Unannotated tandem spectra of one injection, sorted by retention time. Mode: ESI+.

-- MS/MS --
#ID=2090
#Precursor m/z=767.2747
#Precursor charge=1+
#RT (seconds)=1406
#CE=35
395.1399[100]

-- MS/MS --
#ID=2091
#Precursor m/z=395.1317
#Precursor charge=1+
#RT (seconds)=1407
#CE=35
185.1186[56];232.1287[16];233.1593[100];
334.3354[2];335.2399[2];364.1283[94];
365.2302[51]

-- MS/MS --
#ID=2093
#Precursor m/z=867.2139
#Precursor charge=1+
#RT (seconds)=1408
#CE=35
397.1396[22];407.1926[33];409.1207[31];
425.0295[29];427.0920[14];437.1727[18];
451.0740[15];535.0335[13];559.0521[24];
576.9753[100];578.9875[37];697.0946[37];
699.1030[13];715.0521[34]

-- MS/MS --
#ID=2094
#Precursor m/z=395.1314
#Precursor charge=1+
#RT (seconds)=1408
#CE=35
185.1644[59];232.1574[15];233.1505[100];
334.2209[3];335.3070[3];364.1265[95];
365.1451[59]

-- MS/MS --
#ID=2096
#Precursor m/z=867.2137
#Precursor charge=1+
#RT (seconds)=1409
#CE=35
397.1170[21];407.1010[35];409.0861[29];
425.1299[32];427.0513[15];437.1795[19];
451.0428[15];517.1060[13];535.1395[13];
559.0475[26];576.9635[100];579.0745[32];
697.1061[34];715.0596[36]

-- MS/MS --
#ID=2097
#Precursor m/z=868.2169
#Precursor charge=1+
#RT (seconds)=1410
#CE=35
397.0272[31];407.1002[37];409.1293[51];
410.1369[31];425.0575[30];426.0555[30];
576.9819[97];577.9883[100];579.0378[41];
580.0121[45];697.0770[35];698.1094[68];
715.0667[37];716.0563[64]

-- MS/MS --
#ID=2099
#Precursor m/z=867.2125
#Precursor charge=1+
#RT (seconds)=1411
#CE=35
275.0829[13];397.0960[23];407.1942[34];
409.1212[31];424.9979[30];427.1226[14];
437.1947[19];451.1162[16];535.0369[13];
559.0251[26];576.9739[100];578.9825[35];
697.0735[39];715.0042[34]

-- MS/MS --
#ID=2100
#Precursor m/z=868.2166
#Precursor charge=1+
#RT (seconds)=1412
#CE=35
407.1825[38];408.1519[25];409.1311[44];
410.1381[28];424.8956[31];560.0057[26];
576.9738[77];577.9780[100];579.0346[34];
580.0483[44];697.1816[31];698.1239[45];
715.0317[25];716.0448[53]

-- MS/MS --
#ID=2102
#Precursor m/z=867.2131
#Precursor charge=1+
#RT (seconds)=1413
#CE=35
289.1750[12];397.0884[27];407.1055[41];
409.1881[33];425.0372[36];427.0920[14];
437.2021[21];451.0512[17];517.1089[14];
559.0894[29];576.9896[100];578.9851[36];
697.0561[33];715.1666[32]

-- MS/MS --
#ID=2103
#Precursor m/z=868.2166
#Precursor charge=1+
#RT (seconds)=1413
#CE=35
407.1834[32];409.1552[45];425.0301[36];
427.0771[22];517.1981[19];559.0369[19];
576.9861[100];578.0491[62];579.0633[44];
580.1822[27];697.0771[34];698.1479[41];
715.0922[38];716.1685[39]

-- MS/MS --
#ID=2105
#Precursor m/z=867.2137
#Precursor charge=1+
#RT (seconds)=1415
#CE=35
397.0884[23];407.0982[32];409.1516[30];
425.0673[29];427.0626[13];437.0814[17];
451.0325[13];535.0645[16];559.0629[25];
576.9772[100];579.0496[35];697.1409[36];
699.0636[13];715.0191[33]

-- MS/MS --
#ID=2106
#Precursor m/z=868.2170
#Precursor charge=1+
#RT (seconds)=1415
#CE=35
407.0774[35];408.1365[26];409.1401[38];
410.1194[30];424.9595[38];426.1050[24];
576.9501[77];577.9728[100];578.9911[31];
580.1065[46];697.0693[24];698.1134[61];
715.0697[26];716.0656[67]

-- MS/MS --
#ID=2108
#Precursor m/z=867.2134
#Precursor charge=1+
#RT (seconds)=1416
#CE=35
397.0662[22];407.1094[35];409.0907[32];
425.1252[29];427.0689[14];437.1328[17];
451.0186[14];535.0902[16];559.0550[25];
576.9451[100];578.9701[38];697.1779[38];
699.1126[13];715.0294[35]

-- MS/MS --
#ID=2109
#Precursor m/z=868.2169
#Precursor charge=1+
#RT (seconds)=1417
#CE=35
407.0594[31];408.1218[22];409.1591[45];
410.1385[22];425.0287[33];558.9922[24];
576.9886[96];578.0178[100];579.0557[34];
579.9901[34];697.1937[39];698.1412[50];
715.1440[32];716.1014[53]

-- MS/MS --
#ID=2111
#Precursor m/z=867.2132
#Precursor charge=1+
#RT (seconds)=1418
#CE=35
397.1122[24];407.1055[38];409.2292[33];
425.0336[30];427.1301[16];437.1704[18];
451.0921[14];535.1287[17];559.0256[21];
576.9686[100];578.9978[36];697.0914[41];
699.0930[14];715.0286[33]

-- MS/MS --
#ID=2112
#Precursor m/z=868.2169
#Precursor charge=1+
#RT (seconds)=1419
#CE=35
397.0737[24];407.1301[43];409.1008[41];
425.0633[40];437.0616[19];559.0302[23];
576.9633[100];577.9835[75];579.0301[40];
580.0965[26];697.1038[36];698.1104[45];
715.0831[41];716.0550[34]

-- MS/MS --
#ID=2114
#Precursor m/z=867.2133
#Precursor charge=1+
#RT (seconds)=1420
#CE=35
397.0543[23];407.0874[37];409.1559[33];
425.0884[29];427.1382[15];437.1107[19];
451.0433[13];517.1299[13];559.0652[26];
576.9474[100];578.9587[35];697.2064[38];
699.1824[14];715.1733[31]

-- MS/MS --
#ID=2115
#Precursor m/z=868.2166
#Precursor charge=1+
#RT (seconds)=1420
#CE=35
397.0846[28];407.1368[30];408.1369[30];
409.1419[40];410.1392[25];424.9604[34];
577.0042[90];577.9921[100];579.0060[37];
580.0175[45];697.2436[38];698.1237[56];
715.0608[25];716.0877[63]

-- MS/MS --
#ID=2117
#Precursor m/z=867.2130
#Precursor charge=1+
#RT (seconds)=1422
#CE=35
397.0822[26];407.1173[44];409.1023[37];
425.0345[43];426.9835[17];437.1424[21];
451.0224[19];535.1539[17];559.0575[30];
576.5221[19];577.1238[100];579.0154[45];
697.1642[47];715.1331[43]

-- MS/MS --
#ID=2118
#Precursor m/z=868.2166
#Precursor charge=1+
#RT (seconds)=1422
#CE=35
407.1246[30];409.1161[45];424.9733[38];
427.0266[22];517.1595[22];559.0097[24];
577.0143[100];578.0322[51];579.0250[39];
580.0975[22];697.1280[49];698.1409[32];
715.0278[44];716.0612[33]

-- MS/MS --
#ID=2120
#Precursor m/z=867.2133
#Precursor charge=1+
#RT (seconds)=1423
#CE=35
397.2549[18];407.0850[33];409.1812[32];
425.0447[32];427.0150[14];437.1123[19];
451.1407[15];517.1935[13];559.1578[26];
576.9531[100];578.9742[38];697.0909[40];
699.1329[15];715.0612[40]

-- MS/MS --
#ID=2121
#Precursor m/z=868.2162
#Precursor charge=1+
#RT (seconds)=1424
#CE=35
397.1346[20];407.1025[37];409.1017[39];
425.0481[34];427.0280[19];450.9778[20];
559.0332[29];576.9726[100];577.9898[36];
579.0314[42];697.1244[45];698.1306[18];
715.0750[44];716.0309[24]

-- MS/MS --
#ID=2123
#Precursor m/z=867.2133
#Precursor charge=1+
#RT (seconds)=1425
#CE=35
397.1209[24];407.1978[38];409.1099[33];
425.0139[32];427.1618[14];437.0654[20];
451.1145[16];535.0884[13];559.0300[30];
576.9529[100];579.0082[38];697.1859[36];
699.1745[14];715.1227[36]

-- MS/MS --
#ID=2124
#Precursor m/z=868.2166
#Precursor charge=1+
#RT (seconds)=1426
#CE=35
397.0281[33];407.1693[36];409.1458[50];
410.1111[29];425.0877[31];450.9245[29];
577.0139[100];578.0002[78];579.0266[48];
580.1490[29];697.0911[35];698.1247[57];
715.0615[49];716.0765[54]

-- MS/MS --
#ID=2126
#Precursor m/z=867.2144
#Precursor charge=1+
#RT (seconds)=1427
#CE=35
397.1065[23];407.1559[37];409.1505[33];
425.0095[31];427.1381[14];437.1611[19];
451.0414[16];517.2074[14];535.1497[15];
559.0302[23];577.0434[100];579.0668[37];
697.1802[38];715.0435[39]

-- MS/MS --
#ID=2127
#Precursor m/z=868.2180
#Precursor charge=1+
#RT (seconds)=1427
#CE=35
397.1133[21];407.0921[38];409.1282[48];
425.0307[34];535.0273[20];558.9915[25];
576.9821[100];578.0131[48];579.0334[45];
580.0220[25];697.0988[44];698.1063[35];
715.0888[44];716.0610[30]

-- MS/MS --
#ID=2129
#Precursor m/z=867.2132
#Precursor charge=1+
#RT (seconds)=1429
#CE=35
397.1855[23];407.1230[36];409.1196[31];
425.0460[32];427.1765[15];437.1107[19];
517.1937[14];535.0466[16];559.0394[27];
576.9997[100];579.0610[37];697.0473[39];
699.1956[15];715.0511[39]

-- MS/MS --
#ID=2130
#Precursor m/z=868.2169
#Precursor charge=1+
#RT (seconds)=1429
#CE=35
397.1332[26];407.1030[40];409.1326[42];
425.0424[36];451.0925[21];559.0288[26];
576.9895[100];577.9752[54];578.9779[39];
580.0945[25];697.0792[37];698.1103[34];
715.0591[43];716.1532[34]

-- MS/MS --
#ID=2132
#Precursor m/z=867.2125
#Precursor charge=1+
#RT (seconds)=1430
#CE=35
397.1400[21];407.1009[35];409.0970[35];
425.0251[31];427.1306[15];437.1649[18];
451.1039[16];535.1107[15];559.0259[26];
577.0727[100];578.9932[43];697.1412[40];
699.1255[16];715.0851[41]

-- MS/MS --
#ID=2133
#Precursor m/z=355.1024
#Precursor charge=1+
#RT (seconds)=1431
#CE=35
145.0201[3];163.0556[100]

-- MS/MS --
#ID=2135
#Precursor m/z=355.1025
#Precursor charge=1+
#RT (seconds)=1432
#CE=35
145.1228[3];163.1660[100]

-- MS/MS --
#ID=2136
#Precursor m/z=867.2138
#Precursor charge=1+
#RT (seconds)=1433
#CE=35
397.1844[20];407.1682[40];409.1198[40];
425.1410[30];427.0732[22];437.2194[19];
451.1124[18];535.1020[19];559.1486[24];
577.0186[100];578.9718[48];697.0504[45];
699.0507[20];715.1256[45]

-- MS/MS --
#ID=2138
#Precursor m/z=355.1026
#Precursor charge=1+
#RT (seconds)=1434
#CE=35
145.0558[4];163.0111[100]

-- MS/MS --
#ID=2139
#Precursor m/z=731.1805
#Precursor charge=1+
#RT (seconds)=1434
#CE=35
377.1292[100]

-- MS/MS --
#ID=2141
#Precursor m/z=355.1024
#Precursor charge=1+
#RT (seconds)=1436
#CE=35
145.1012[3];163.0581[100]

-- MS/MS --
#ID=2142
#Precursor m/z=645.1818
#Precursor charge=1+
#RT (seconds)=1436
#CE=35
299.1113[58];313.1724[69];393.2760[31];
410.4983[72];433.2964[43];453.4557[51];
471.1050[47];493.2985[62];501.2130[53];
567.1687[99];583.1461[28];585.0513[100];
603.0919[30];627.2867[47]

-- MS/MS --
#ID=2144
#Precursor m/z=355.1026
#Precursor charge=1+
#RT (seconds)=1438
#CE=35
145.0476[3];163.0294[100]

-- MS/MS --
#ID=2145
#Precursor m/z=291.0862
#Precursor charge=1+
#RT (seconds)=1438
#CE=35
123.0538[93];139.0282[100];147.0468[8];
151.0959[27];165.0384[46];169.0947[2];
273.0994[21]

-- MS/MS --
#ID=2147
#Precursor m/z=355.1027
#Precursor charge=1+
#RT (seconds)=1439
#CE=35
145.0967[4];163.0673[100]

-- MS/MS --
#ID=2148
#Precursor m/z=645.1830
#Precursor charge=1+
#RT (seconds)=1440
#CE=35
313.2883[26];331.0553[23];418.9980[19];
427.1272[24];453.1520[24];483.3635[32];
493.0786[100];515.3994[30];553.2441[22];
557.1077[41];571.0757[17];582.9041[16];
585.0739[26];627.1680[58]

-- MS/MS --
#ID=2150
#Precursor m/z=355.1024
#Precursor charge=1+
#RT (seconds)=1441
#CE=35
145.0836[4];163.0210[100]

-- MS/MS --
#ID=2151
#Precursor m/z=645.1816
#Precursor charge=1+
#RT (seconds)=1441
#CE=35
313.3475[38];331.1423[35];342.8882[24];
423.2260[29];425.2066[30];453.2216[44];
469.3393[37];483.1588[43];493.1528[57];
547.2941[100];567.1232[42];585.1726[53];
627.0864[76];628.0480[23]

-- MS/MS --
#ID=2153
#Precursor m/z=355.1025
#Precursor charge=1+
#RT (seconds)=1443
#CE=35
145.0225[4];163.0330[100]

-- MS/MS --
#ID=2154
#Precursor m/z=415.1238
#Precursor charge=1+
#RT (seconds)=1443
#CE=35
129.9625[7];146.0658[37];203.1211[11];
240.2195[17];254.2508[11];258.0880[100];
275.1523[61];301.2318[10];302.0438[22];
317.2047[9];341.0422[12];359.3025[20];
387.2468[12];397.3240[13]

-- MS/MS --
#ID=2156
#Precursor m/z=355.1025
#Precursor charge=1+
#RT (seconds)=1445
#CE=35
145.0911[3];163.0505[100]

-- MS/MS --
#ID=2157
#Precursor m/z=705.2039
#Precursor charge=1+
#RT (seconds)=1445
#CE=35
235.1318[12];260.9995[37];291.2162[100];
299.3256[20];369.2422[29];402.9587[15];
467.6846[14];493.0158[14];495.3988[21];
497.1171[13];543.7739[48];553.4935[45];
617.6513[24];678.4366[15]

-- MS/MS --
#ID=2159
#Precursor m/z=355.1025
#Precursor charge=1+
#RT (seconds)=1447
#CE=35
145.0224[4];163.0477[100]

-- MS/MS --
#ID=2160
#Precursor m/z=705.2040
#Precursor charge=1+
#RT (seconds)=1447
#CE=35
391.1222[31];453.2149[20];457.1122[14];
465.0959[28];483.2203[52];493.1324[49];
513.1421[29];524.9335[49];539.1696[58];
553.1761[24];644.4449[61];645.2018[100];
658.2495[25];687.3264[60]

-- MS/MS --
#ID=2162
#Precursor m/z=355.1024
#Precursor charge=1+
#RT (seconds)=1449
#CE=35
145.0313[4];163.0412[100]

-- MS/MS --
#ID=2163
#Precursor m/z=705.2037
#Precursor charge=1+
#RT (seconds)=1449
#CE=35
317.3105[41];373.0011[46];391.1740[43];
395.1332[42];410.9952[24];465.1487[39];
492.6755[39];493.3480[26];495.2211[31];
525.3015[32];535.1146[49];645.0029[100];
659.4829[38];686.6385[26]

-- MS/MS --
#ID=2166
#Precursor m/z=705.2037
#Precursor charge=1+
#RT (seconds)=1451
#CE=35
331.2784[58];411.0370[17];453.2568[19];
493.3070[34];495.2210[76];497.4224[53];
524.9877[66];538.2613[30];539.2194[65];
547.2679[16];553.0582[100];615.3115[23];
644.8168[69];687.2917[39]

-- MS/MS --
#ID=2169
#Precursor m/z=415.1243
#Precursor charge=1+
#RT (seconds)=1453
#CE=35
130.1439[28];146.0918[52];207.1361[17];
217.0466[15];253.1861[32];254.1651[21];
258.1354[76];268.0741[13];275.3220[100];
301.1423[21];355.2842[25];356.9080[12];
387.0858[54];397.2528[50]

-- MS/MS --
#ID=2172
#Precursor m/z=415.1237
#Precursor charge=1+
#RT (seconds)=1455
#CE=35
129.9629[14];146.1651[15];210.1966[6];
242.1617[10];253.2118[9];254.1939[10];
258.1831[100];275.2091[63];317.0963[19];
371.1313[5];380.9024[11];383.1874[8];
387.1434[33];397.2282[26]

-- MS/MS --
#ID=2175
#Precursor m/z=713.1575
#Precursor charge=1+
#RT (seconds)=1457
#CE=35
303.1182[100];345.0807[7];465.0607[46];
533.0595[6];550.9983[14]

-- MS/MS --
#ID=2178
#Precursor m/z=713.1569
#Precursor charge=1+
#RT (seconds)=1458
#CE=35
303.1006[100];345.0761[8];465.0231[48];
533.0882[6];551.0599[14]

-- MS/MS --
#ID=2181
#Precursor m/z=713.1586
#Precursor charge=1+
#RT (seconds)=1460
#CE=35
303.1039[100];345.1689[7];465.0633[48];
533.2034[7];551.0635[12]

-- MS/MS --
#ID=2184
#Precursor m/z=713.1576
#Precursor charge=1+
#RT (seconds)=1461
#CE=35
303.0720[100];345.1740[8];465.0421[48];
533.0919[7];550.9954[14]

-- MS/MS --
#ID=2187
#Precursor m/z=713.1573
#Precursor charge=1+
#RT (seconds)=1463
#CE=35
303.0938[100];345.1686[8];465.0616[48];
533.0585[6];550.9903[13]

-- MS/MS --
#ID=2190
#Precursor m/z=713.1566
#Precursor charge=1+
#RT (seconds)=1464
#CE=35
303.0820[100];345.1759[7];465.0463[46];
533.1812[6];550.9730[14]

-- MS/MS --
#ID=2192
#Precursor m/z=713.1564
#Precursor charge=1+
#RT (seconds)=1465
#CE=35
303.0906[100];345.1753[8];465.0656[49];
533.1207[7];550.9972[13]

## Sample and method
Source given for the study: Eucommia ulmoides
Mass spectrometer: LTQ-FT (Thermo Fisher Scientific)
Sample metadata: isolate: KDRI2022_SE33_EU0001; tissue: leaf; organism: Eucommia ulmoides
Project: Eucommia ulmoides leaf metabolite analysis
